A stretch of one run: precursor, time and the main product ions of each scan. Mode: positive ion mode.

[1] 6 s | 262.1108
mz:73.0474; intensity:34
mz:91.0579; intensity:55
mz:221.0852; intensity:9
mz:223.0668; intensity:2
mz:239.0950; intensity:100
mz:239.1181; intensity:2

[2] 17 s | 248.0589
mz:54.9382; intensity:51
mz:57.9355; intensity:64
mz:71.9408; intensity:29
mz:84.9602; intensity:53
mz:131.9613; intensity:19
mz:133.9772; intensity:25
mz:143.9979; intensity:13
mz:178.0038; intensity:32
mz:180.8852; intensity:19
mz:181.8915; intensity:39
mz:191.9136; intensity:19
mz:198.8942; intensity:55
mz:199.9032; intensity:26
mz:204.0193; intensity:15
mz:207.8867; intensity:18
mz:208.8838; intensity:14
mz:209.8848; intensity:39
mz:209.9245; intensity:21
mz:216.9045; intensity:22
mz:220.0500; intensity:32
mz:224.8881; intensity:31
mz:224.9265; intensity:61
mz:225.0419; intensity:47
mz:225.8782; intensity:68
mz:226.8941; intensity:30
mz:227.8955; intensity:100
mz:228.8937; intensity:15
mz:243.8922; intensity:85

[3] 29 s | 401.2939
mz:57.0711; intensity:4
mz:74.0971; intensity:100
mz:89.8692; intensity:4
mz:92.9075; intensity:4
mz:147.1861; intensity:5
mz:149.1564; intensity:5
mz:183.1628; intensity:11
mz:206.8405; intensity:5
mz:218.2140; intensity:4
mz:218.2355; intensity:20
mz:303.3241; intensity:4

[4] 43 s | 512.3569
mz:74.0970; intensity:100
mz:147.1854; intensity:6
mz:183.1627; intensity:26
mz:185.1592; intensity:7
mz:217.8385; intensity:15
mz:223.1823; intensity:3

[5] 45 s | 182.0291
mz:80.9456; intensity:6
mz:116.9664; intensity:15
mz:130.9819; intensity:19
mz:131.9535; intensity:2
mz:144.9975; intensity:14
mz:154.9818; intensity:2
mz:156.9976; intensity:7
mz:159.0131; intensity:100
mz:173.0288; intensity:2
mz:175.0081; intensity:4

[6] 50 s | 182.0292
mz:80.9456; intensity:5
mz:116.9665; intensity:16
mz:130.9820; intensity:21
mz:131.9535; intensity:2
mz:144.9976; intensity:14
mz:154.9818; intensity:2
mz:156.9976; intensity:7
mz:159.0132; intensity:100
mz:175.0080; intensity:4

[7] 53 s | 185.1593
mz:57.0707; intensity:11
mz:70.9425; intensity:2
mz:74.0971; intensity:100
mz:88.9525; intensity:2
mz:96.0812; intensity:4
mz:113.9640; intensity:2
mz:114.9563; intensity:4
mz:115.9639; intensity:3
mz:116.9729; intensity:8
mz:117.9799; intensity:11
mz:125.1077; intensity:2
mz:130.9819; intensity:7
mz:131.9738; intensity:3
mz:132.9668; intensity:4
mz:132.9777; intensity:2
mz:144.9973; intensity:5
mz:146.9946; intensity:4
mz:161.9689; intensity:4
mz:162.9643; intensity:3
mz:167.1186; intensity:2

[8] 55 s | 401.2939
mz:74.0971; intensity:100
mz:98.9246; intensity:5
mz:147.9131; intensity:5
mz:183.1624; intensity:14
mz:216.1377; intensity:6
mz:298.7202; intensity:5
mz:362.0511; intensity:5

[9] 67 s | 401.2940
mz:63.9112; intensity:5
mz:65.0671; intensity:4
mz:74.0971; intensity:100
mz:86.0199; intensity:4
mz:119.1267; intensity:4
mz:183.1625; intensity:10
mz:303.3230; intensity:6

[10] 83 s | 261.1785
mz:57.0706; intensity:11
mz:74.0971; intensity:100
mz:77.9466; intensity:2
mz:166.9459; intensity:5
mz:179.1933; intensity:3
mz:184.9562; intensity:5
mz:194.9411; intensity:9
mz:212.9503; intensity:12
mz:222.9723; intensity:5
mz:223.1284; intensity:3
mz:226.0706; intensity:2
mz:237.9116; intensity:3
mz:240.9831; intensity:7

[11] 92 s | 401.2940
mz:65.9826; intensity:4
mz:74.0970; intensity:100
mz:109.9630; intensity:5
mz:147.1861; intensity:7
mz:183.1627; intensity:13
mz:196.8766; intensity:5
mz:220.0907; intensity:12

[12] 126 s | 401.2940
mz:74.0970; intensity:100
mz:83.9143; intensity:5
mz:183.1627; intensity:10
mz:218.8731; intensity:11
mz:218.8991; intensity:11
mz:354.0946; intensity:5

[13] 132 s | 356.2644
mz:57.0707; intensity:7
mz:73.0475; intensity:9
mz:74.0971; intensity:100
mz:89.0605; intensity:3
mz:91.0579; intensity:25
mz:92.0574; intensity:4
mz:269.9789; intensity:2
mz:285.0103; intensity:5
mz:286.0095; intensity:11
mz:304.0190; intensity:2

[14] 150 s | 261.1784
mz:53.0165; intensity:3
mz:57.0706; intensity:7
mz:74.0970; intensity:100
mz:150.9799; intensity:3
mz:166.9459; intensity:6
mz:184.9562; intensity:6
mz:194.9411; intensity:11
mz:212.9515; intensity:15
mz:222.9714; intensity:5
mz:223.8149; intensity:4
mz:237.9081; intensity:4
mz:240.9818; intensity:4

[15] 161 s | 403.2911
mz:74.0971; intensity:100
mz:138.8284; intensity:4
mz:169.0744; intensity:5
mz:183.1626; intensity:8
mz:216.9970; intensity:18
mz:217.0234; intensity:15
mz:303.3150; intensity:9
mz:303.3487; intensity:10

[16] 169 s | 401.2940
mz:74.0971; intensity:100
mz:147.1846; intensity:4
mz:183.1621; intensity:12
mz:281.2563; intensity:4

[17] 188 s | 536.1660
mz:72.9819; intensity:5
mz:73.0474; intensity:14
mz:74.0971; intensity:53
mz:88.0658; intensity:6
mz:91.0576; intensity:25
mz:167.0557; intensity:52
mz:223.0447; intensity:11
mz:225.0421; intensity:10
mz:283.0308; intensity:8
mz:299.0619; intensity:100
mz:344.9762; intensity:21
mz:405.6834; intensity:6
mz:452.7829; intensity:6

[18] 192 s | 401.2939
mz:74.0970; intensity:100
mz:75.1006; intensity:5
mz:88.0702; intensity:3
mz:90.8764; intensity:4
mz:135.0076; intensity:4
mz:147.1862; intensity:4
mz:183.1619; intensity:11
mz:217.1204; intensity:25
mz:303.3206; intensity:5

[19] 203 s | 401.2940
mz:61.8847; intensity:4
mz:74.0970; intensity:100
mz:134.1465; intensity:4
mz:183.1623; intensity:11
mz:216.9420; intensity:7
mz:216.9673; intensity:28
mz:245.9096; intensity:4
mz:246.7628; intensity:5
mz:303.3490; intensity:7

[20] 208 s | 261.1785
mz:54.0752; intensity:3
mz:57.0707; intensity:11
mz:59.0123; intensity:3
mz:74.0970; intensity:100
mz:84.9606; intensity:3
mz:187.0064; intensity:3
mz:212.9505; intensity:4
mz:216.8300; intensity:22
mz:222.9715; intensity:3
mz:237.9080; intensity:4
mz:240.9836; intensity:3

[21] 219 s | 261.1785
mz:57.0709; intensity:10
mz:69.0341; intensity:3
mz:74.0970; intensity:100
mz:104.9549; intensity:3
mz:107.0936; intensity:3
mz:150.8384; intensity:3
mz:212.9517; intensity:5
mz:216.7698; intensity:26
mz:237.9097; intensity:4
mz:249.7695; intensity:3

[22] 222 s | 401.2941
mz:57.0708; intensity:4
mz:74.0970; intensity:100
mz:119.1588; intensity:4
mz:183.1622; intensity:10
mz:216.7674; intensity:16
mz:216.7931; intensity:10
mz:303.3460; intensity:8

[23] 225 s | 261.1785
mz:55.0636; intensity:3
mz:57.0707; intensity:11
mz:74.0971; intensity:100
mz:84.9603; intensity:5
mz:144.8821; intensity:3
mz:180.9291; intensity:3
mz:216.8352; intensity:24
mz:222.9730; intensity:4
mz:237.9093; intensity:5
mz:240.9836; intensity:5
mz:255.9170; intensity:3

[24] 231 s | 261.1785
mz:57.0707; intensity:12
mz:69.9272; intensity:4
mz:74.0970; intensity:100
mz:166.9456; intensity:4
mz:212.9511; intensity:5
mz:216.7660; intensity:26
mz:237.9087; intensity:7
mz:241.1015; intensity:4

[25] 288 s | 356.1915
mz:57.0707; intensity:7
mz:73.0475; intensity:8
mz:74.0971; intensity:100
mz:91.0579; intensity:31
mz:171.0482; intensity:2
mz:223.8559; intensity:3
mz:223.8811; intensity:3
mz:285.0096; intensity:5
mz:286.0102; intensity:15
mz:341.1970; intensity:3

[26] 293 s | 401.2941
mz:57.0706; intensity:3
mz:61.0301; intensity:3
mz:74.0970; intensity:100
mz:89.0605; intensity:5
mz:177.8160; intensity:3
mz:180.9186; intensity:3
mz:183.1623; intensity:11
mz:252.7676; intensity:3
mz:303.3317; intensity:4

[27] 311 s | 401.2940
mz:74.0970; intensity:100
mz:159.1194; intensity:4
mz:183.1621; intensity:12
mz:194.7969; intensity:4
mz:216.9904; intensity:26
mz:303.3206; intensity:7
mz:375.7718; intensity:4

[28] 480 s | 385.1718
mz:57.0705; intensity:12
mz:74.0970; intensity:100
mz:135.9608; intensity:3
mz:285.8488; intensity:3

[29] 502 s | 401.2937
mz:51.9011; intensity:3
mz:57.0706; intensity:6
mz:74.0970; intensity:100
mz:183.1623; intensity:13
mz:202.9134; intensity:3
mz:218.1195; intensity:17
mz:303.3111; intensity:5
mz:303.3445; intensity:4

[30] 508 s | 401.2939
mz:57.0707; intensity:5
mz:74.0971; intensity:100
mz:75.1005; intensity:7
mz:85.0441; intensity:3
mz:147.0676; intensity:4
mz:183.1625; intensity:10
mz:238.7573; intensity:3
mz:383.3134; intensity:4

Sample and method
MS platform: Q Exactive HF
Study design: Exo-metabolomics of culture supernatant from iron oxidizing bacteria, compared with medium blanks. Supernatants were solid phase extracted and analysed by untargeted LC-MS/MS.
Run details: run type: blank
Project: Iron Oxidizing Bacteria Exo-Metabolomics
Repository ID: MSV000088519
